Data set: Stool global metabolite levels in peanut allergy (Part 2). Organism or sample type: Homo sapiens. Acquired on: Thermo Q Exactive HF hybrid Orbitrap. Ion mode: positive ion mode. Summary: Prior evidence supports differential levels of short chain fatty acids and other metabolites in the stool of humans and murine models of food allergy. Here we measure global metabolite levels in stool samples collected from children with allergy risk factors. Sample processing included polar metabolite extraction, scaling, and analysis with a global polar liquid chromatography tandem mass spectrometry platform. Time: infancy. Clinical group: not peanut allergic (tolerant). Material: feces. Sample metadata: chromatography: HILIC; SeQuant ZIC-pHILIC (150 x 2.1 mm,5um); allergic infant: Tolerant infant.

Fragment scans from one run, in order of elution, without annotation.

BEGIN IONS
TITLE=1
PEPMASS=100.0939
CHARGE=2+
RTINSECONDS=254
55.0551 10
56.0504 100
72.0814 12
82.0659 29
END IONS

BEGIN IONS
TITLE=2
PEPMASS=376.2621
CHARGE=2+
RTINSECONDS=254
55.0551 5
72.0816 13
83.0498 76
84.0531 17
98.0969 4
115.0756 6
116.1075 9
117.1105 3
127.0754 4
158.1178 10
159.1209 5
376.2647 100
591.4268 4
592.4218 11
593.4282 28
END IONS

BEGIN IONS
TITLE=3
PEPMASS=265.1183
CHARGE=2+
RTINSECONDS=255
83.0610 4
84.0451 50
91.0549 36
101.0717 3
129.0661 14
130.0501 100
136.0758 15
147.0766 15
247.1081 5
248.0921 6
265.1185 12
END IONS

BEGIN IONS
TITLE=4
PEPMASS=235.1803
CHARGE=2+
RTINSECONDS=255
58.0660 5
86.0971 100
235.1807 51
END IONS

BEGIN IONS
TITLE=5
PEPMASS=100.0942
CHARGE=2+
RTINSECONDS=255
55.0551 11
56.0504 100
57.0707 4
72.0815 11
82.0658 37
END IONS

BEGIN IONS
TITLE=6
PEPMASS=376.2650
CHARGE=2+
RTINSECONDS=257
55.0550 5
72.0816 13
83.0498 83
84.0531 19
98.0969 5
115.0759 7
116.0709 3
116.1069 10
127.0756 4
158.1176 12
159.1211 5
376.2645 100
591.4240 4
592.4254 13
593.4270 29
END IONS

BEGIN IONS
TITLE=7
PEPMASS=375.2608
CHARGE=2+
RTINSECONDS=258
55.0551 7
72.0816 14
83.0499 100
98.0969 6
115.0758 10
116.0710 4
116.1073 12
127.0757 6
158.1176 18
296.2141 3
375.2615 96
434.3110 4
591.4219 44
END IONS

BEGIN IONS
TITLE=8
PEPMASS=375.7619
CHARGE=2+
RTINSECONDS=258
55.0551 6
72.0816 13
83.0499 87
84.0532 14
98.0969 5
115.0758 8
116.0710 3
116.1073 10
127.0757 5
158.1177 14
159.1209 4
375.7632 100
435.3141 3
591.4213 10
592.4249 35
END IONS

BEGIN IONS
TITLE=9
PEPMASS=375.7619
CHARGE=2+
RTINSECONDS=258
55.0551 7
72.0815 13
83.0498 88
84.0531 13
98.0970 5
115.0757 8
116.0709 4
116.1073 9
127.0754 4
158.1176 14
159.1210 4
296.7162 3
375.7631 100
591.4221 9
592.4246 35
END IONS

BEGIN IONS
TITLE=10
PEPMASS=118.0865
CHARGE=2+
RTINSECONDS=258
58.0660 100
72.0818 14
76.0764 38
100.0762 32
118.0870 7
END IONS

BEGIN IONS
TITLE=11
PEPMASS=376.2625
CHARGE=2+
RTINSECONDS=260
55.0552 6
72.0815 8
83.0498 82
84.0532 17
98.0967 6
115.0759 7
116.0711 3
116.1072 8
127.0756 5
158.1175 12
159.1210 4
376.2647 100
591.4245 5
592.4248 13
593.4276 32
END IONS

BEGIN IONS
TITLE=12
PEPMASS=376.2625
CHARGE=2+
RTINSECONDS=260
55.0551 5
70.0661 3
72.0816 13
83.0498 71
84.0532 19
98.0967 5
115.0758 7
116.1075 10
127.0759 4
158.1174 12
159.1212 6
376.2646 100
591.4225 3
592.4227 12
593.4269 26
END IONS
